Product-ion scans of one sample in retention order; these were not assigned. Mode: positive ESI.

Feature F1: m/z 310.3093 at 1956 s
(310.3126; 100.0), (293.2739; 26.7), (275.2155; 16.9), (191.1521; 2.3), (149.1490; 1.9), (292.2586; 1.7), (251.2587; 1.6), (125.0201; 1.5), (240.1701; 1.3), (254.1483; 1.3), (156.1326; 1.3), (163.0771; 1.2), (95.1184; 1.1)

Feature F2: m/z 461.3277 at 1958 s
(444.3157; 100.0), (443.3292; 78.7), (322.3007; 35.2), (378.2620; 23.9), (360.2248; 8.0), (208.0460; 8.0), (206.0101; 4.8)

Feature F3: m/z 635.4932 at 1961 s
(329.2842; 100.0), (341.3486; 7.2), (330.3588; 4.7)

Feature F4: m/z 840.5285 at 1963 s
(822.5880; 100.0), (699.6544; 22.9), (781.5125; 21.7), (797.4677; 16.3), (742.7850; 8.2), (804.5505; 6.1), (717.5605; 5.6), (655.5967; 4.7), (681.6243; 4.3), (421.3213; 4.3), (572.4324; 4.3)

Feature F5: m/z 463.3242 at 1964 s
(445.3542; 100.0), (446.3150; 79.9), (444.3715; 30.8), (322.3108; 28.5), (380.2590; 18.3), (323.3238; 12.0), (379.2617; 8.0), (362.2781; 6.2), (208.0493; 5.2), (210.0928; 5.1)

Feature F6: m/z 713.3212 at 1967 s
(615.6847; 100.0), (696.1190; 65.3), (589.4914; 65.2), (429.3576; 59.4), (340.2983; 52.5), (666.6927; 52.0), (694.4712; 51.6), (655.7826; 51.3), (697.5447; 50.0), (474.6797; 46.1), (427.3619; 45.9), (572.5082; 45.0), (654.4352; 44.4), (573.4620; 43.9), (347.9793; 41.6), (655.1368; 41.4), (435.3162; 36.2), (457.4564; 34.9), (385.3955; 32.6), (668.5514; 31.6), (515.5682; 28.4), (657.4622; 27.9), (592.7598; 27.7), (292.3322; 27.6), (695.2456; 27.6), (598.5211; 26.7), (380.2101; 24.6), (534.2373; 24.5)

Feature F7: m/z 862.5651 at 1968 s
(721.4990; 100.0), (184.0728; 90.8), (679.4885; 58.5), (207.9977; 50.7), (819.4744; 36.2), (775.5210; 36.1), (739.5086; 15.9), (703.4886; 15.4), (803.4811; 15.4), (801.4609; 9.4), (677.5472; 9.3), (120.9658; 9.0), (655.5663; 8.6), (185.0768; 7.3), (341.3038; 6.9), (164.9194; 5.8), (233.0836; 5.5), (685.4800; 4.7), (399.2129; 4.4), (443.2527; 4.4)

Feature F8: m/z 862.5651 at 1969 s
(819.4985; 100.0), (803.5690; 52.1), (844.5347; 41.0), (775.5323; 37.1), (721.4904; 35.6), (739.5983; 24.5), (677.5691; 14.1), (640.3860; 12.8), (826.6816; 8.7), (804.6361; 5.8), (802.8359; 4.3)

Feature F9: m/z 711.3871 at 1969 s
(184.0728; 100.0), (329.2418; 39.5), (653.3379; 17.5), (447.1687; 16.6), (289.1089; 15.9), (206.0367; 15.4), (206.0729; 15.0), (360.0383; 14.6), (587.4597; 14.5), (613.4778; 11.7), (178.0410; 10.5), (353.1884; 10.3), (383.1959; 8.6), (705.1992; 8.2), (174.1203; 7.8), (473.0537; 7.4), (329.1534; 7.3), (305.8017; 7.3), (586.4651; 7.2), (337.7564; 7.2), (654.4588; 7.0), (153.9089; 6.9), (290.3528; 6.8), (385.6833; 6.7), (432.2380; 6.7), (303.7559; 6.7), (98.9176; 6.6), (391.4283; 6.6)

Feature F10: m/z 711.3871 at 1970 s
(692.5713; 100.0), (652.6857; 67.0), (693.4312; 64.9), (626.7454; 55.5), (272.1801; 53.1), (653.6044; 52.8), (612.8020; 49.9), (400.1062; 45.2), (290.1632; 43.0), (688.8185; 33.9), (610.0089; 33.0), (592.8126; 32.9), (329.3534; 32.8), (587.6945; 24.6), (479.5320; 24.0), (410.4651; 21.6), (613.4906; 17.3), (321.3550; 17.0), (319.3431; 16.9), (599.3931; 16.4), (638.6725; 16.1), (426.1920; 15.9), (667.5117; 11.1), (455.3930; 10.4), (328.2426; 10.0)

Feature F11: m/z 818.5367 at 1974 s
(800.6172; 100.0), (184.0190; 88.1), (775.6846; 61.2), (677.6473; 50.6), (695.6019; 41.1), (633.6809; 18.2), (759.5424; 18.1), (731.4767; 10.0), (659.6969; 9.1), (782.7336; 8.6), (720.7341; 8.0), (757.4482; 7.7), (512.2264; 7.4), (341.2841; 6.6), (786.6012; 5.2), (550.2588; 4.3), (580.4178; 4.1), (680.6005; 4.1)

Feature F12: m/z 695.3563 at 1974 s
(329.2415; 100.0), (330.2458; 26.2), (341.3046; 9.0), (354.1090; 6.6), (428.1406; 5.6)

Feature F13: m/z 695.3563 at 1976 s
(639.4993; 100.0), (329.2916; 62.6), (677.4434; 57.5), (636.6750; 52.8), (635.6411; 51.1), (637.6719; 49.7), (650.2363; 48.3), (330.2556; 46.5), (676.5616; 41.3), (553.6013; 38.4), (652.7589; 35.5), (331.2867; 33.1), (428.2929; 32.9), (265.1706; 25.5), (596.6962; 23.5), (658.4704; 22.0), (369.2131; 21.2), (665.2546; 19.0), (354.1048; 16.7), (579.7269; 15.8), (387.4520; 15.6), (528.5643; 14.0), (662.7599; 14.0), (467.4465; 13.6), (336.0428; 13.6), (505.2098; 13.5), (608.5928; 13.2), (554.6701; 13.1)

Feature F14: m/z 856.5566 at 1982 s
(838.5953; 100.0), (769.6100; 97.3), (715.5386; 34.2), (820.6237; 20.3), (184.0246; 20.1), (797.5044; 15.8), (671.6277; 13.7), (572.2860; 13.4), (770.6012; 10.7), (341.3212; 9.9), (697.5759; 9.9), (798.5845; 9.3), (585.5726; 8.4), (463.2248; 7.3), (813.5488; 6.8), (726.7698; 5.8), (587.4296; 5.8), (839.5577; 5.6), (806.7753; 4.6), (788.5591; 4.6), (795.5848; 4.5), (708.6333; 4.4), (733.5070; 4.3), (588.4078; 4.2), (573.2042; 4.0)

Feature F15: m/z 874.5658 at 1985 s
(856.5740; 100.0), (689.7074; 85.6), (815.6484; 33.4), (787.5352; 27.9), (842.6914; 24.5), (678.4747; 18.4), (524.5388; 16.2), (857.6602; 15.8), (760.5771; 15.0), (814.4044; 13.5), (746.5020; 12.7), (688.7046; 11.2), (838.6302; 10.1), (636.4235; 9.3), (722.4696; 9.0), (834.0648; 9.0), (791.1946; 7.5), (831.3895; 7.1), (756.6394; 7.0), (786.5649; 6.7), (816.7816; 6.3), (707.5319; 5.9), (855.2705; 5.8), (716.4979; 5.8), (449.2914; 5.4), (447.3359; 5.3), (590.3574; 5.3), (184.0518; 5.3)

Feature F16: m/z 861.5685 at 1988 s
(592.2432; 100.0), (843.5876; 23.4), (648.2492; 19.0), (818.5211; 11.6), (498.3383; 9.6), (802.5734; 8.6), (774.5726; 5.9), (213.0292; 4.1)

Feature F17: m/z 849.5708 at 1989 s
(786.6151; 100.0), (831.5878; 77.1), (350.1424; 53.8), (568.3986; 53.7), (664.6113; 52.2), (806.6808; 36.7), (708.6102; 27.6), (790.5228; 25.4), (762.5237; 21.5), (791.5686; 18.5), (751.3633; 14.0), (770.0806; 12.3), (789.7714; 11.7), (465.2216; 9.3), (730.7388; 9.2), (764.4761; 9.0), (580.2288; 8.9), (745.7166; 8.7), (709.5991; 8.6), (840.7238; 7.6), (393.2527; 7.4), (429.7208; 6.7), (398.2014; 6.3), (631.5027; 6.2), (403.4840; 6.1), (670.1538; 5.6), (795.7200; 5.5), (763.5632; 5.5)

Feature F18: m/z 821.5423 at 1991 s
(803.7078; 100.0), (184.0641; 76.4), (680.5758; 52.7), (778.4651; 42.9), (723.6538; 34.0), (603.4382; 26.7), (698.6068; 23.2), (662.5463; 19.4), (762.5964; 18.9), (636.5511; 17.4), (430.4677; 15.3), (763.8058; 15.2), (789.6082; 15.2), (720.3424; 13.4), (602.3042; 12.4), (697.5453; 10.8), (564.6315; 9.9), (495.2360; 9.3), (412.2639; 8.5), (759.2115; 8.4), (526.2097; 8.3), (384.1331; 7.9), (401.8623; 7.7), (357.3387; 7.5), (765.4321; 7.5), (745.8239; 7.2), (760.5068; 7.2), (678.6740; 7.1)

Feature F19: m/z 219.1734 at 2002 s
(163.2034; 100.0), (201.1249; 42.8), (109.1446; 10.3), (123.1390; 10.0), (125.1136; 9.0), (149.1845; 8.3), (133.0175; 7.4), (99.1024; 6.2), (113.0910; 4.7), (140.9667; 4.4), (177.0954; 4.3)

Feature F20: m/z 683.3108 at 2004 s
(666.2646; 100.0), (664.6568; 7.7), (624.6036; 7.4), (341.3536; 7.2), (638.3214; 5.0), (309.3095; 4.8), (619.5511; 4.3), (637.3575; 4.2), (582.3792; 4.1)

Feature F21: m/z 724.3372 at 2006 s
(625.5889; 100.0), (626.7332; 56.5), (582.5180; 40.2), (706.5581; 39.8), (583.4737; 19.1), (580.6899; 18.3), (705.7020; 13.5), (665.8047; 12.3), (680.5125; 11.0), (570.6484; 10.7), (660.7404; 10.1), (603.6035; 9.7), (403.3381; 9.4), (496.5590; 8.3), (333.2641; 7.5), (638.8525; 7.5), (329.2393; 7.4), (637.4563; 7.4), (440.3944; 6.9), (375.2394; 6.7), (635.3348; 6.7), (335.3315; 6.5), (184.0851; 6.5), (661.4552; 6.1), (708.0216; 6.1), (664.4343; 6.0), (310.2644; 5.9), (209.1397; 5.4)

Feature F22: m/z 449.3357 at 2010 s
(431.2990; 100.0), (235.0806; 57.2), (180.0384; 17.8), (224.0635; 17.0), (350.2405; 15.5), (206.0539; 13.4), (432.2888; 13.3), (184.0726; 12.3), (237.8556; 5.5), (385.4369; 5.5), (116.8496; 5.5), (188.2066; 5.4), (101.0529; 5.2), (294.3644; 5.0), (90.9842; 4.8), (137.1358; 4.6)

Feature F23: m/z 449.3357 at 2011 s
(431.3145; 100.0), (432.3581; 10.9), (389.4388; 5.5), (404.3097; 4.1)

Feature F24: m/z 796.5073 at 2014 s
(184.0728; 100.0), (364.2597; 47.9), (266.2835; 35.1), (613.4781; 27.0), (655.4907; 10.3), (315.1946; 8.1), (341.3034; 4.1), (129.0542; 4.0)

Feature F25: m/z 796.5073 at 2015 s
(778.5620; 100.0), (737.5157; 69.4), (655.6106; 65.9), (364.2512; 55.8), (184.0345; 18.6), (753.5803; 16.6), (673.5858; 15.1), (613.4808; 12.7), (598.3778; 9.1), (698.6248; 8.7), (433.3282; 8.6), (760.6500; 8.0), (574.4512; 7.9), (513.3688; 6.4), (735.5809; 6.0), (556.1995; 5.6), (415.4000; 5.4), (284.3113; 4.9), (562.3237; 4.8), (548.3206; 4.7)

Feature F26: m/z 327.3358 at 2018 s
(250.9835; 100.0), (309.2777; 35.8), (267.0845; 11.3), (271.2073; 10.7), (281.2802; 9.8), (175.0661; 9.5), (310.2284; 8.2), (133.0780; 7.4), (285.3196; 5.6), (259.2928; 5.0), (239.1618; 4.4)

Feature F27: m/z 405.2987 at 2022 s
(387.3730; 100.0), (275.1663; 57.3), (247.0995; 47.0), (388.3576; 37.0), (261.1816; 30.8), (127.1356; 26.5), (99.0785; 18.7), (289.2399; 18.1), (370.1702; 18.1), (360.4451; 17.1), (141.1490; 16.6), (320.0351; 14.0), (293.0674; 13.4), (307.2288; 11.8), (322.2390; 10.6), (208.0825; 10.2), (170.0547; 10.2), (345.3170; 9.5), (257.3164; 9.1), (148.9895; 9.0), (321.0870; 7.1), (263.2404; 7.1), (159.1029; 6.4), (286.8374; 6.1), (369.3461; 5.7), (349.0415; 5.5), (288.1785; 4.8), (326.0950; 4.6)

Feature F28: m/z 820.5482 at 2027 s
(184.0078; 100.0), (679.6598; 21.3), (802.5812; 18.5), (761.6172; 16.1), (777.6378; 16.0), (697.6299; 9.8), (637.6189; 6.2)

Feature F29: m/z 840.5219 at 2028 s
(184.0728; 100.0), (207.9972; 19.6), (341.3033; 14.9), (699.5103; 12.8), (681.5032; 7.2), (185.0761; 5.4), (655.5634; 4.9), (167.9794; 4.3)

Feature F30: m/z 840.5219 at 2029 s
(822.6066; 100.0), (699.6539; 34.4), (655.6663; 25.0), (804.6093; 16.8), (797.6675; 11.1), (604.3747; 8.5), (681.6328; 7.8), (781.6536; 7.7), (742.6417; 5.7), (717.6604; 5.4), (622.4817; 4.8), (183.9751; 4.7), (341.3829; 4.6), (700.5852; 4.3), (603.4598; 4.1)

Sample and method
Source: Mus musculus
Instrument: LTQ Orbitrap Velos
Treatment: mock (PBS)
Time: 6 days
Strain: C57BL/6J
Material: brain cortex
Extract: MPLEx chloroform/methanol, lipid phase
Method: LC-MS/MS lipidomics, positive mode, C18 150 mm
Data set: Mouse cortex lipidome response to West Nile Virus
